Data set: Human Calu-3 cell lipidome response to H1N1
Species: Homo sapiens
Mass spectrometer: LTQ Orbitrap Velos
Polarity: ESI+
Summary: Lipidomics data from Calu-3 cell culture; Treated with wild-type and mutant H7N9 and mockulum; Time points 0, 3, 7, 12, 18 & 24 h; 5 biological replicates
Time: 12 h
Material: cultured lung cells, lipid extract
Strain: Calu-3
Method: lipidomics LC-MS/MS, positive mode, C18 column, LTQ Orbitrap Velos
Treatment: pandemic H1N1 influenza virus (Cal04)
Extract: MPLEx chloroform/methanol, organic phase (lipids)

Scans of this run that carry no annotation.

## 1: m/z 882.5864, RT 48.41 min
882.588  100 / 625.787  23 / 781.563  20 / 739.628  20 / 864.622  18 / 543.335  11
258.088  6 / 702.857  6 / 343.165  6 / 624.961  5

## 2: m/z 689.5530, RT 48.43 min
671.552  100 / 629.605  96 / 184.056  72 / 672.493  63 / 634.358  53 / 615.485  50
323.341  42 / 521.282  37 / 653.403  37 / 659.369  21

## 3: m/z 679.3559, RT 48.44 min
184.072  100 / 649.022  11 / 661.687  9 / 403.444  4

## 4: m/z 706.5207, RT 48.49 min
184.071  100 / 185.075  22 / 186.075  10

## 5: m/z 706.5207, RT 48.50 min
183.996  100 / 185.030  25 / 186.015  9 / 482.443  7

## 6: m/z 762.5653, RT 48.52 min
704.532  100 / 577.472  96 / 621.516  77 / 183.988  57 / 744.590  33 / 576.528  12
185.019  11 / 703.908  9 / 575.572  9 / 664.449  6

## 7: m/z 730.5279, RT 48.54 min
184.078  100 / 512.187  35 / 325.003  32 / 713.526  20 / 513.368  17 / 712.834  16
631.629  14 / 671.602  14 / 711.873  13 / 552.356  13

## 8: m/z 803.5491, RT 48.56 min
744.645  100 / 184.090  27 / 620.640  25 / 785.354  9 / 447.732  8 / 475.424  6
535.851  6 / 743.795  6 / 185.030  6 / 684.777  5

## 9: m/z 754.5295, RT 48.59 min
184.090  100 / 695.626  46 / 694.563  38 / 736.650  25 / 677.504  22 / 486.451  21
579.651  21 / 656.473  15 / 587.562  12 / 639.488  10

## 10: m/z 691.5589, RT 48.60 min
184.071  100 / 185.075  27 / 186.075  11

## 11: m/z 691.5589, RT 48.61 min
184.024  100 / 673.507  72 / 185.044  49 / 489.229  33 / 561.235  31 / 186.157  24
631.510  22 / 663.895  19 / 413.490  18 / 634.647  17

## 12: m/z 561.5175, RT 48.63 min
543.528  100 / 281.212  47 / 544.349  43 / 319.297  37 / 370.391  32 / 307.332  29
321.299  27 / 503.409  24 / 263.235  22 / 225.197  19

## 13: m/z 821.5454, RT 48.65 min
465.271  100 / 464.285  75 / 483.371  72 / 803.529  54 / 481.218  53 / 463.226  50
184.081  42 / 636.524  38 / 649.535  38 / 635.238  32

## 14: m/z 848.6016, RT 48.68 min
830.717  100 / 222.038  38 / 509.445  31 / 831.732  27 / 789.781  26 / 788.726  25
663.468  21 / 506.523  18 / 649.595  15 / 750.668  15

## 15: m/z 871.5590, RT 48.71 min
283.016  100 / 184.071  60 / 611.537  27 / 589.516  14 / 505.219  11 / 261.032  11
189.161  10 / 237.220  9 / 836.323  9 / 311.889  8

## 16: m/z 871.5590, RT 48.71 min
611.515  100 / 282.915  18 / 505.301  10 / 853.576  9 / 789.416  5 / 369.355  4
507.199  4

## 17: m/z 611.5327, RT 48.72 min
307.362  100 / 269.229  90 / 271.233  36 / 289.318  34 / 203.223  29 / 379.412  27
593.788  25 / 185.102  22 / 263.301  22 / 594.768  17

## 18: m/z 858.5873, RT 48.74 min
184.051  100 / 673.500  69 / 799.558  63 / 601.652  45 / 840.786  35 / 841.418  27
771.384  24 / 503.123  23 / 208.006  19 / 261.998  17

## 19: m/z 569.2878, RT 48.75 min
457.164  100 / 401.102  19 / 513.226  14

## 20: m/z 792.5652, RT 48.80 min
733.505  100 / 774.846  62 / 586.171  58 / 651.684  51 / 609.589  50 / 184.083  36
385.354  24 / 584.659  22 / 462.350  21 / 607.806  18

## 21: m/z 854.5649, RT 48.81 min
184.031  100 / 836.739  98 / 767.502  69 / 837.627  69 / 669.529  63 / 255.279  58
795.544  45 / 227.160  37 / 634.407  26 / 611.455  24

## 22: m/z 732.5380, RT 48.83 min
184.069  100 / 185.028  23 / 714.533  10 / 325.245  7 / 673.662  6 / 324.198  5
610.386  5 / 186.028  5

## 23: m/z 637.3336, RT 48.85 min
637.334  100 / 431.170  35 / 367.199  15 / 311.137  9 / 375.108  5 / 337.189  5
281.127  4 / 385.210  4 / 255.075  2 / 353.183  2

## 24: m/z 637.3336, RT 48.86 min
431.177  100 / 375.093  40 / 367.209  12 / 581.262  6 / 353.155  5 / 385.209  4
417.122  4

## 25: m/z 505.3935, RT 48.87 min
487.526  100 / 497.340  49 / 446.241  40 / 447.475  37 / 473.340  27 / 416.429  22
445.313  19 / 374.663  19 / 431.382  18 / 421.175  17

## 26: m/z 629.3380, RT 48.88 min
340.423  100 / 339.324  55 / 611.514  49 / 203.208  32 / 346.398  28 / 189.140  20
314.297  19 / 266.251  17 / 345.304  16 / 270.328  13

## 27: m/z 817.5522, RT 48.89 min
632.317  100 / 758.489  98 / 184.054  98 / 799.616  93 / 757.633  77 / 219.207  73
772.624  54 / 498.242  43 / 470.214  41 / 688.504  35

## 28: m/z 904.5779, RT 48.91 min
286.987  100 / 184.071  52 / 334.297  15 / 144.897  15 / 207.111  13 / 795.663  13
135.051  12 / 213.918  12 / 198.199  12 / 566.492  12

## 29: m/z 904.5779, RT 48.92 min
846.645  100 / 287.008  85 / 886.710  41 / 861.920  33 / 845.749  29 / 314.386  29
819.583  26 / 887.590  21 / 605.679  21 / 860.888  18

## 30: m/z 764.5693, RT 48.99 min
183.991  100 / 623.541  14 / 746.586  11 / 706.640  8 / 705.574  6
